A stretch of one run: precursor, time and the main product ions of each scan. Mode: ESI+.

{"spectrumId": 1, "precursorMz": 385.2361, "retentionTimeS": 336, "mz": [81.0667, 82.9394, 213.9478, 215.0094, 288.1213, 303.3209, 311.0939, 323.1654, 338.3474, 339.3492, 354.8227, 354.8797, 360.7984, 361.8157, 383.1658, 383.2234, 383.2859, 383.3397], "intensity": [25, 24, 33, 21, 21, 41, 20, 23, 84, 65, 26, 24, 20, 30, 24, 31, 100, 28]}

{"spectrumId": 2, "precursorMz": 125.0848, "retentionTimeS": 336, "mz": [75.9287, 83.0567, 84.9410, 115.9612, 125.0833], "intensity": [23, 22, 23, 60, 100]}

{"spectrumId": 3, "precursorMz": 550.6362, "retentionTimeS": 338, "mz": [80.9440, 116.9698, 217.0180, 305.1284, 315.2905, 337.1123, 433.1790, 438.9182, 487.2999, 489.1472, 495.0185, 508.9302, 537.9946, 547.9083, 550.6301], "intensity": [7, 7, 10, 8, 7, 7, 5, 7, 7, 7, 6, 6, 6, 8, 100]}

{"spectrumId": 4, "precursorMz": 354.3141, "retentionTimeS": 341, "mz": [76.9967, 83.0782, 90.0341, 93.0352, 99.0583, 113.0634, 117.0707, 119.0725, 131.0843, 135.0749, 143.0839, 149.0958, 155.1761, 167.9949, 169.1271, 179.1814, 182.8972, 247.2068, 249.0394, 271.2520, 275.8971, 284.8098, 287.1563, 295.2849, 306.9425, 311.2747, 313.2921, 314.2946, 315.3220, 321.3704, 329.3239, 331.3036, 332.3015, 333.3175, 349.3101], "intensity": [9, 4, 4, 5, 8, 3, 14, 6, 3, 3, 4, 4, 4, 5, 4, 4, 4, 4, 5, 5, 4, 4, 3, 8, 4, 6, 39, 13, 3, 5, 4, 100, 25, 4, 17]}

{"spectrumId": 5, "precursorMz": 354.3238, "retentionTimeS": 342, "mz": [75.0200, 77.0025, 99.0587, 113.0735, 114.0771, 115.9615, 117.0670, 121.0655, 131.0840, 143.0813, 147.0784, 168.1813, 184.0795, 195.0998, 239.0523, 253.2355, 256.8604, 262.2299, 283.0225, 295.2774, 296.9949, 311.2764, 313.2981, 314.2936, 331.3049, 332.2966, 332.3518, 333.2884, 350.3008, 350.3791, 352.1125, 352.3560, 354.3222], "intensity": [7, 6, 10, 13, 5, 6, 7, 7, 12, 5, 5, 6, 9, 8, 6, 7, 7, 7, 6, 9, 5, 6, 16, 8, 99, 34, 9, 10, 7, 7, 7, 6, 100]}

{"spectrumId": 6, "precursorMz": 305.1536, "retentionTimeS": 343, "mz": [164.9165, 218.8988, 232.8765, 262.8302, 280.8979, 280.9367, 285.1081, 300.9037, 303.1473, 303.2083, 305.1556], "intensity": [5, 6, 5, 6, 4, 5, 9, 6, 11, 6, 100]}

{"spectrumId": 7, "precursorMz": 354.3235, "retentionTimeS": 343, "mz": [75.0223, 77.0032, 79.0118, 85.0992, 89.0415, 95.0099, 99.0508, 102.0389, 103.0360, 108.0452, 113.0516, 113.0690, 114.0771, 117.0726, 121.0667, 127.0893, 131.0823, 147.0721, 165.0928, 166.1120, 171.9676, 223.0949, 295.2834, 297.0828, 308.9162, 311.2756, 313.2878, 314.2985, 315.2833, 331.3030, 332.2510, 332.3072, 332.7689, 333.3022, 349.3112, 354.3203], "intensity": [11, 9, 6, 5, 6, 5, 7, 6, 5, 6, 7, 6, 5, 15, 8, 6, 16, 8, 7, 6, 5, 8, 5, 5, 9, 6, 15, 7, 7, 100, 6, 28, 6, 12, 11, 40]}

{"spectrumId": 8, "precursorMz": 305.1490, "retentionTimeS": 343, "mz": [227.1500, 234.8954, 254.9078, 261.1846, 264.8873, 280.8972, 282.8981, 282.9718, 297.9052, 298.9110, 303.1284], "intensity": [79, 74, 50, 71, 42, 97, 100, 63, 58, 92, 71]}

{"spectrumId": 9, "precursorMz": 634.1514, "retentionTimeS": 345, "mz": [223.0640, 224.0646, 225.0674, 226.0412, 228.0254, 251.8698, 281.0514, 283.0576, 285.0058, 299.0623, 300.0660, 339.9940, 355.0696, 356.0309, 356.0754, 357.0717, 358.0677, 362.0225, 363.0140, 371.1112, 372.0955, 373.0841, 374.1092, 430.0923, 431.0926, 434.9130, 447.1422, 524.9390, 549.4882, 550.8581, 553.8138, 601.4384, 617.3599, 631.3802, 632.2567, 634.1538], "intensity": [5, 4, 4, 3, 2, 2, 2, 3, 2, 6, 4, 1, 2, 2, 8, 14, 3, 2, 2, 2, 5, 3, 4, 2, 2, 2, 2, 2, 3, 2, 2, 2, 2, 2, 2, 100]}

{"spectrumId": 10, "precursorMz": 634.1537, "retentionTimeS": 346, "mz": [219.1543, 224.0562, 280.9110, 335.9640, 337.1044, 355.1742, 356.0669, 357.0703, 361.0207, 365.1516, 371.1055, 373.0956, 383.1342, 395.1769, 430.0786, 449.1147, 459.0226, 462.0401, 475.1718, 547.3418, 585.8660, 610.9841, 613.7884, 629.9391, 631.1794, 631.4557, 632.1270, 634.1548], "intensity": [6, 6, 6, 4, 8, 7, 13, 12, 4, 5, 8, 4, 6, 4, 6, 8, 8, 4, 4, 7, 6, 5, 5, 5, 5, 6, 5, 100]}

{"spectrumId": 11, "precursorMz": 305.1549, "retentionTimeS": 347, "mz": [80.9398, 135.9718, 234.9007, 241.9426, 250.8924, 252.9144, 264.8810, 266.8794, 268.9391, 280.8407, 282.8939, 298.9130, 303.1978, 305.1591], "intensity": [6, 8, 8, 5, 6, 5, 5, 7, 8, 5, 9, 17, 7, 100]}

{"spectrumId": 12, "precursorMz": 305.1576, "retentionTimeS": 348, "mz": [205.8622, 209.8996, 211.8990, 225.1511, 232.8775, 234.8941, 252.8535, 262.3051, 272.8735, 280.9161, 282.8989, 283.9024, 298.9091, 299.9190, 303.2248, 305.1539], "intensity": [4, 7, 5, 4, 7, 11, 5, 5, 6, 11, 12, 8, 10, 9, 5, 100]}

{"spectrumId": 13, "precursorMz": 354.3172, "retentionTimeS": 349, "mz": [76.9970, 78.0003, 81.0642, 95.0110, 113.0761, 117.0677, 121.0638, 129.0690, 135.0929, 143.1042, 145.1026, 147.0788, 148.0894, 149.0970, 155.0930, 162.9803, 165.0920, 187.0267, 203.8730, 205.1622, 254.9643, 263.1590, 268.2558, 273.9341, 295.2833, 313.2898, 314.2990, 315.2977, 331.3006, 332.3025, 333.3003, 334.3043, 334.8133, 335.3338, 339.2649, 352.2069], "intensity": [5, 5, 5, 8, 15, 5, 10, 4, 7, 6, 4, 5, 7, 9, 6, 4, 5, 6, 5, 6, 4, 5, 5, 4, 6, 42, 4, 4, 100, 18, 11, 10, 4, 5, 6, 5]}

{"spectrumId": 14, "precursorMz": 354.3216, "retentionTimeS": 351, "mz": [75.0221, 76.9982, 95.0115, 97.0395, 99.0608, 101.0358, 113.0732, 117.0685, 121.0615, 125.1265, 147.0889, 158.9650, 161.0997, 163.1246, 173.1321, 181.1887, 184.1780, 245.2268, 276.9570, 295.0058, 295.2833, 299.2000, 310.8079, 313.2953, 315.2987, 329.2867, 331.3058, 332.3072, 336.8345, 339.2222, 349.3215, 352.1526, 354.3194], "intensity": [10, 12, 8, 5, 9, 4, 3, 5, 4, 5, 13, 4, 4, 4, 7, 4, 3, 6, 4, 3, 4, 5, 4, 25, 9, 3, 100, 13, 4, 3, 6, 3, 36]}

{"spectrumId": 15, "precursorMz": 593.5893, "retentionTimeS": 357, "mz": [147.0411, 173.0804, 180.1470, 190.9021, 272.8649, 282.2925, 291.8176, 309.3179, 310.3122, 327.3318, 328.3447, 338.3754, 353.1625, 355.3706, 356.7633, 410.2145, 427.1157, 431.1947, 460.8863, 493.1064, 532.3708, 543.1714, 547.9896, 550.5109, 577.5987, 591.3413, 593.5978], "intensity": [14, 11, 6, 7, 5, 5, 9, 20, 77, 42, 22, 7, 8, 15, 7, 6, 6, 5, 8, 9, 7, 8, 6, 6, 6, 13, 100]}

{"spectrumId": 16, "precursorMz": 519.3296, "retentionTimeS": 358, "mz": [147.1112, 153.0790, 187.0449, 190.9005, 235.0528, 281.0859, 291.0887, 291.1184, 332.0960, 333.0007, 347.1764, 348.1784, 362.0269, 371.0909, 400.7925, 401.8280, 403.0157, 403.2434, 404.2404, 404.2733, 411.8806, 445.0374, 459.3091, 460.3058, 461.3120, 463.7140, 476.3243, 481.2454, 481.2884, 482.3017, 495.8302, 517.4267], "intensity": [7, 7, 7, 7, 19, 6, 7, 20, 7, 6, 100, 24, 5, 5, 7, 5, 6, 54, 28, 9, 7, 7, 82, 41, 16, 6, 5, 6, 17, 5, 6, 7]}

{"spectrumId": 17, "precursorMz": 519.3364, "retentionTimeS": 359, "mz": [151.1379, 188.9003, 190.8897, 191.9079, 208.9051, 217.1003, 235.0479, 236.0513, 240.9761, 243.0011, 270.3181, 291.1166, 292.1254, 308.8315, 336.9472, 341.1162, 347.1814, 348.1807, 359.2190, 366.7972, 368.7507, 377.7381, 403.2386, 404.2458, 413.0260, 438.1276, 459.2987, 460.3091, 471.8121, 477.8238, 481.2885, 482.2849, 517.2659], "intensity": [7, 6, 6, 7, 5, 6, 5, 5, 6, 6, 6, 21, 8, 6, 6, 5, 100, 15, 7, 5, 6, 7, 67, 31, 6, 5, 88, 40, 4, 6, 13, 11, 9]}

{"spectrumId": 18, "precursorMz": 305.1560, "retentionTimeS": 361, "mz": [74.9969, 191.8887, 193.9012, 204.8702, 208.9190, 209.8750, 209.8967, 226.1729, 234.8890, 234.9122, 235.8921, 236.9093, 249.1357, 250.8864, 253.1183, 262.8870, 264.8860, 265.8814, 280.8985, 280.9926, 282.9046, 298.9034, 303.1346, 305.1559], "intensity": [2, 3, 3, 2, 2, 3, 3, 3, 3, 3, 2, 10, 3, 2, 2, 6, 5, 2, 13, 3, 3, 3, 3, 100]}

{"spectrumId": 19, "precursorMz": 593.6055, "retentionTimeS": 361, "mz": [80.9413, 140.9993, 173.0028, 173.0747, 192.9062, 281.2899, 282.2240, 282.2937, 298.0400, 309.2951, 309.3276, 310.3117, 311.3181, 313.8389, 318.2542, 327.3410, 328.3375, 329.3313, 330.3315, 337.0941, 337.3572, 398.8104, 434.2940, 437.0533, 448.1315, 474.9953, 478.3371, 480.7123, 494.6600, 523.0734, 532.9203, 554.6612, 569.9945, 591.3195, 591.5874, 593.5985], "intensity": [10, 7, 8, 7, 6, 9, 7, 10, 6, 9, 48, 95, 26, 7, 6, 52, 15, 7, 7, 15, 6, 7, 8, 8, 7, 7, 6, 10, 7, 6, 6, 6, 7, 6, 6, 100]}

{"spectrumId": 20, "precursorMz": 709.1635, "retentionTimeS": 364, "mz": [223.0386, 225.0614, 238.8886, 373.0991, 431.0766, 431.9082, 707.1694, 709.1718], "intensity": [2, 2, 2, 4, 2, 2, 100, 42]}

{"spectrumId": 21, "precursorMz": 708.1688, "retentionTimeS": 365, "mz": [95.0787, 166.0940, 167.0545, 223.0565, 224.0669, 225.0620, 266.9961, 270.9854, 285.0130, 299.0574, 301.0676, 321.1377, 355.0732, 356.0717, 357.0653, 358.0671, 359.0569, 361.0008, 362.0280, 371.0970, 372.1056, 373.1005, 374.1088, 375.1092, 393.2941, 431.0793, 432.0877, 448.1160, 486.0207, 532.3347, 589.7710, 688.1868, 690.9901, 694.9558, 705.8253, 708.1678], "intensity": [5, 5, 6, 5, 7, 14, 4, 5, 8, 7, 4, 5, 10, 15, 8, 13, 6, 5, 7, 7, 13, 8, 8, 5, 6, 5, 6, 10, 4, 6, 5, 5, 5, 5, 5, 100]}

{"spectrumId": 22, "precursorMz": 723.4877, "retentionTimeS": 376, "mz": [191.9021, 207.0166, 226.1818, 252.0463, 272.2190, 330.8081, 353.1898, 355.2081, 360.3229, 362.2802, 380.1270, 387.0206, 389.0128, 389.1399, 495.2643, 495.6528, 496.2639, 497.2810, 551.3292, 552.3323, 555.2988, 580.5311, 607.3983, 608.3972, 642.0744, 661.2852, 662.3816, 663.4506, 664.4535, 665.4625, 685.4385, 686.4473, 697.9615, 698.0137, 702.6053, 707.1960], "intensity": [8, 5, 6, 8, 5, 5, 7, 5, 6, 7, 12, 8, 6, 5, 31, 12, 10, 5, 29, 16, 7, 5, 47, 20, 8, 5, 5, 100, 36, 22, 22, 16, 5, 6, 10, 6]}

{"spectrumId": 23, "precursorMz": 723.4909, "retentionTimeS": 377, "mz": [137.1238, 180.0423, 192.9060, 217.9934, 319.2296, 328.0901, 339.2956, 364.2650, 439.2008, 440.2161, 443.8175, 495.2667, 496.2695, 551.3294, 551.9795, 552.3361, 555.0037, 602.9471, 607.3043, 607.3917, 608.3934, 608.4625, 609.3954, 616.9749, 663.3222, 663.3687, 663.4548, 663.5332, 664.4568, 664.5547, 665.4606, 666.4767, 685.4299, 686.4389, 721.0137, 723.4890], "intensity": [5, 3, 4, 3, 4, 4, 3, 3, 9, 3, 3, 30, 8, 32, 3, 10, 3, 3, 3, 44, 11, 5, 13, 3, 10, 5, 100, 4, 50, 3, 13, 3, 23, 5, 7, 6]}

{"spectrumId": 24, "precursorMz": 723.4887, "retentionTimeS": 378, "mz": [176.9882, 213.2000, 308.1069, 337.2654, 361.2748, 383.1488, 384.1495, 439.2128, 441.2112, 478.8922, 495.2235, 495.2660, 496.2664, 551.3329, 552.3387, 607.3919, 607.4988, 607.7098, 608.3974, 609.2722, 609.3990, 609.5991, 638.0518, 662.3059, 663.4551, 664.4590, 664.5497, 665.4635, 666.4841, 685.4354, 686.4351, 686.4873, 723.4843], "intensity": [3, 2, 2, 2, 4, 6, 3, 10, 5, 2, 3, 24, 5, 37, 10, 45, 2, 2, 29, 2, 5, 2, 2, 2, 100, 63, 2, 13, 5, 37, 7, 3, 2]}

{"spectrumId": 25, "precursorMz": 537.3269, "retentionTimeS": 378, "mz": [141.0914, 191.0594, 206.9956, 253.0404, 277.7999, 279.1704, 281.2911, 282.2769, 299.3043, 300.3054, 314.8590, 318.7962, 323.3636, 328.8066, 336.8088, 337.8053, 352.8010, 363.1110, 365.1671, 381.8014, 383.8062, 408.7675, 421.2378, 422.2316, 427.7973, 438.1368, 444.8103, 454.7902, 460.1134, 471.7953, 476.0302, 477.2906, 489.8054, 497.0290, 507.8187, 534.4415], "intensity": [6, 5, 9, 14, 7, 7, 21, 38, 18, 6, 13, 9, 6, 6, 7, 6, 7, 10, 7, 7, 18, 6, 18, 6, 6, 8, 6, 6, 7, 33, 6, 15, 100, 7, 14, 7]}

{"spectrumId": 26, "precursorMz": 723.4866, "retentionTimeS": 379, "mz": [383.1380, 439.1973, 495.2668, 496.2702, 551.3307, 552.3339, 607.3928, 608.3929, 609.3945, 663.4542, 664.4586, 665.4603, 666.4672, 685.4323, 686.4461], "intensity": [3, 8, 16, 5, 18, 11, 25, 12, 3, 100, 52, 12, 2, 21, 7]}

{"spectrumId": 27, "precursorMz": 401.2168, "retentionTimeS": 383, "mz": [115.9556, 117.9581, 145.0564, 177.9835, 191.1378, 278.0783, 324.6507, 337.3209, 338.9784, 352.6787, 353.1787, 353.6758, 354.1771, 354.6795, 354.9238, 357.9928, 358.9930, 360.1902, 360.4405, 361.0013, 361.6938, 362.1822, 367.9962, 368.9952, 369.2256, 376.9998, 377.9960, 378.2472, 378.9920, 379.2004, 380.7008, 380.8245, 389.7144, 390.2085, 390.6999, 399.3055], "intensity": [13, 6, 6, 6, 7, 19, 12, 6, 7, 100, 48, 32, 11, 9, 8, 19, 17, 22, 10, 6, 7, 6, 24, 8, 8, 15, 23, 7, 6, 10, 7, 17, 25, 24, 20, 23]}

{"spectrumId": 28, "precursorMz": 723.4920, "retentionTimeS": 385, "mz": [383.1431, 439.2077, 440.2047, 495.2679, 496.2662, 551.3298, 552.3326, 607.3896, 608.3931, 609.3995, 663.4543, 664.4575, 665.4591, 666.4658, 685.4342, 686.4467], "intensity": [3, 7, 2, 12, 3, 23, 5, 32, 13, 3, 100, 46, 12, 3, 15, 5]}

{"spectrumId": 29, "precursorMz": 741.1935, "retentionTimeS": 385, "mz": [133.9838, 149.0421, 225.0388, 239.0902, 240.1024, 268.9975, 281.0493, 299.0061, 299.0619, 300.0612, 301.0494, 310.3166, 326.9665, 341.0180, 343.0067, 344.9823, 355.0567, 356.0644, 356.6767, 359.0251, 360.0310, 361.0229, 415.0303, 416.0338, 417.0372, 429.0968, 430.0916, 431.0794, 452.8972, 495.0100, 503.1100, 504.1025, 505.0989, 506.1024, 571.0110, 603.5325], "intensity": [6, 18, 11, 17, 9, 6, 42, 7, 100, 24, 9, 8, 7, 11, 7, 14, 11, 12, 7, 30, 10, 15, 11, 13, 7, 19, 11, 6, 7, 7, 36, 19, 20, 6, 6, 15]}

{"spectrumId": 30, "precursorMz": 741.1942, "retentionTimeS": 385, "mz": [149.0414, 167.0548, 207.0373, 209.0147, 221.0852, 225.0439, 226.0488, 239.0937, 281.0530, 282.0495, 283.0529, 295.1029, 299.0619, 300.0637, 301.0596, 341.0165, 344.9777, 355.0695, 356.0716, 357.0695, 359.0295, 360.0241, 361.0204, 415.0409, 416.0393, 429.0885, 430.0916, 431.0924, 432.0882, 433.2892, 447.1134, 503.1106, 504.1098, 505.1109, 520.1439, 685.4501], "intensity": [16, 6, 5, 4, 6, 7, 6, 29, 16, 7, 13, 5, 100, 29, 20, 11, 8, 36, 19, 19, 33, 10, 6, 20, 14, 47, 20, 5, 5, 8, 5, 59, 25, 20, 5, 6]}

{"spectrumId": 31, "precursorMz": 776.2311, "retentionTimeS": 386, "mz": [111.0570, 223.0624, 225.0424, 281.0480, 282.0511, 284.0401, 285.0093, 297.0845, 298.0801, 299.0643, 300.0655, 301.0629, 341.0224, 355.0692, 356.0719, 357.0688, 359.0291, 360.0295, 371.1021, 372.1069, 373.0859, 374.0971, 415.0356, 416.0370, 429.0886, 430.0813, 445.1240, 446.1148, 447.1168, 503.1116, 504.1033, 505.1154, 519.1407, 522.1391, 725.1594, 776.2326], "intensity": [7, 48, 9, 14, 6, 8, 20, 22, 7, 26, 8, 9, 10, 96, 25, 20, 29, 11, 100, 36, 17, 6, 7, 10, 22, 10, 55, 21, 16, 20, 14, 10, 8, 8, 6, 9]}

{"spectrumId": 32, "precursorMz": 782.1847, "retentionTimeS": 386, "mz": [124.0832, 223.0640, 225.0402, 225.0734, 266.9924, 268.9977, 283.0411, 286.0143, 299.0728, 300.0598, 301.0691, 338.1077, 355.0696, 356.0729, 357.0696, 358.0697, 360.0334, 361.0283, 362.0213, 371.1049, 372.0594, 372.1053, 373.0995, 374.1043, 429.0834, 429.1198, 430.0950, 431.0943, 432.1004, 445.1218, 446.1235, 447.1202, 449.1012, 520.1315, 583.6494, 782.1883], "intensity": [14, 31, 27, 18, 11, 14, 21, 19, 29, 20, 11, 11, 25, 37, 63, 18, 14, 14, 11, 31, 13, 53, 40, 13, 22, 11, 16, 41, 15, 25, 11, 27, 11, 13, 11, 100]}

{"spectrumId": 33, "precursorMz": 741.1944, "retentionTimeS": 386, "mz": [147.0613, 149.0423, 167.0553, 221.0860, 225.0403, 239.0956, 240.0931, 267.0043, 281.0527, 285.0113, 295.1036, 299.0622, 300.0631, 301.0588, 302.0598, 327.9520, 341.0190, 344.9749, 355.0723, 356.0699, 359.0263, 360.0331, 361.0227, 371.1137, 415.0428, 416.0371, 417.0308, 429.0889, 430.1022, 431.0819, 432.0849, 503.1067, 504.1099, 505.1089, 506.1122, 603.5366], "intensity": [10, 15, 20, 7, 18, 28, 10, 7, 20, 6, 7, 100, 18, 13, 5, 6, 11, 7, 28, 18, 28, 8, 5, 5, 33, 12, 7, 45, 7, 11, 6, 63, 24, 22, 6, 5]}

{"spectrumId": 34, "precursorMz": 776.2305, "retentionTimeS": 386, "mz": [223.0613, 225.0422, 226.0425, 281.0538, 285.0071, 286.0045, 297.0840, 298.0787, 299.0614, 300.0606, 301.0669, 341.0185, 342.0232, 355.0709, 355.3664, 356.0720, 357.0679, 359.0235, 360.0401, 361.0229, 371.1021, 372.1042, 373.0936, 374.0985, 429.0914, 430.0963, 431.0859, 445.1220, 446.1234, 447.1165, 503.1077, 504.1111, 520.1653, 521.1378, 742.2026, 743.2117], "intensity": [35, 14, 11, 7, 12, 9, 33, 5, 32, 11, 8, 16, 11, 100, 6, 21, 15, 17, 9, 8, 98, 39, 15, 11, 36, 18, 10, 38, 19, 8, 19, 12, 5, 7, 8, 6]}

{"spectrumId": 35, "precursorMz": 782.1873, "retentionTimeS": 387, "mz": [146.9783, 168.0511, 184.0836, 223.0633, 224.0735, 239.0976, 269.0045, 281.0863, 297.0847, 298.0923, 299.0100, 299.0636, 300.0640, 301.0704, 305.0187, 355.0765, 358.0821, 360.0605, 371.0923, 372.1093, 373.0961, 374.0956, 375.1032, 419.0206, 425.9621, 430.0971, 431.0773, 439.2646, 445.1185, 446.1177, 447.1154, 472.8649, 505.1023, 657.1072, 723.4918, 782.1828], "intensity": [10, 10, 11, 15, 16, 13, 15, 11, 13, 10, 10, 22, 16, 16, 15, 31, 10, 13, 14, 16, 53, 24, 18, 16, 10, 25, 27, 15, 15, 29, 15, 10, 16, 11, 10, 100]}

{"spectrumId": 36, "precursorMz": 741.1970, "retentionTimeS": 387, "mz": [149.0437, 167.0532, 211.0010, 221.0826, 239.0921, 281.0514, 285.0211, 285.1380, 285.1933, 295.1014, 299.0616, 300.0665, 301.0617, 342.0117, 355.0695, 356.0794, 359.0265, 360.0300, 364.1070, 369.1235, 415.0349, 416.0434, 417.0313, 419.0501, 429.0857, 430.0773, 431.0683, 431.1021, 433.2976, 434.3123, 503.1057, 504.1077, 505.1121, 506.1088, 696.8048, 704.6880], "intensity": [9, 6, 7, 17, 19, 23, 11, 7, 6, 14, 100, 34, 9, 8, 50, 16, 39, 6, 7, 6, 19, 13, 13, 7, 40, 6, 7, 14, 10, 16, 63, 37, 20, 13, 7, 6]}

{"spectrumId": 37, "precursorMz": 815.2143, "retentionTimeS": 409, "mz": [169.0525, 179.0640, 225.0471, 239.0943, 240.0942, 266.9955, 281.0525, 285.0089, 286.0043, 295.1017, 296.0986, 299.0629, 301.0595, 354.9605, 355.0684, 356.0723, 357.0701, 359.0387, 360.0237, 361.0292, 368.0001, 375.0796, 398.9387, 400.9099, 415.0357, 416.0383, 417.0271, 430.0500, 489.0631, 503.1019, 519.1573, 535.0254, 577.1279, 581.0952, 639.3075, 772.0540], "intensity": [6, 7, 21, 41, 20, 8, 18, 8, 9, 12, 6, 56, 19, 6, 100, 18, 17, 6, 6, 10, 10, 6, 6, 6, 14, 11, 6, 7, 10, 7, 10, 9, 7, 6, 6, 10]}

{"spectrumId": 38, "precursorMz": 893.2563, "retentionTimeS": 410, "mz": [167.0531, 221.0835, 223.0607, 224.0640, 239.0965, 281.0513, 285.0078, 297.0833, 299.0655, 300.0618, 341.0165, 355.0699, 356.0698, 357.0668, 358.0756, 359.0298, 360.0269, 371.1017, 372.1028, 373.0914, 374.0785, 389.1154, 429.0893, 430.0929, 431.0867, 445.1211, 446.1172, 447.1003, 447.1265, 503.1053, 504.1080, 519.1382, 577.1318, 815.2129, 816.2136, 875.2447], "intensity": [7, 9, 17, 6, 10, 11, 10, 12, 17, 14, 7, 100, 30, 16, 8, 18, 8, 69, 32, 22, 7, 6, 24, 14, 9, 52, 19, 9, 12, 15, 9, 7, 8, 6, 7, 10]}

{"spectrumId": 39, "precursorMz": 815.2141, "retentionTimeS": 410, "mz": [149.0424, 217.1101, 221.0840, 222.0824, 225.0380, 239.0954, 241.0962, 281.0541, 282.0540, 285.0126, 295.1080, 296.0987, 299.0607, 300.0663, 301.0611, 313.1146, 355.0724, 356.0711, 357.0645, 358.0725, 359.0422, 373.0800, 415.0275, 416.0393, 429.0382, 429.0886, 430.1011, 431.0895, 489.0676, 490.0467, 504.1084, 505.1166, 505.1420, 577.1364, 578.1234, 579.1554], "intensity": [6, 5, 10, 7, 7, 17, 7, 11, 6, 11, 10, 5, 36, 8, 5, 5, 100, 20, 21, 5, 10, 11, 8, 8, 5, 15, 14, 9, 5, 5, 5, 4, 5, 5, 7, 5]}

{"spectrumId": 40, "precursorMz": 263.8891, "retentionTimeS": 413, "mz": [115.9611, 144.0992, 191.8800, 191.9148, 192.8996, 198.9655, 207.8805, 209.8536, 209.8974, 210.9839, 211.8419, 211.8965, 231.8943, 239.8836, 250.8851, 252.9057, 262.1365, 263.8908], "intensity": [12, 7, 6, 9, 11, 6, 7, 8, 8, 5, 10, 6, 5, 8, 14, 6, 100, 30]}

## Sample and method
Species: Homo sapiens
Instrument: maXis
Material: urine
Clinical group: healthy
Project: DrugMetabolism
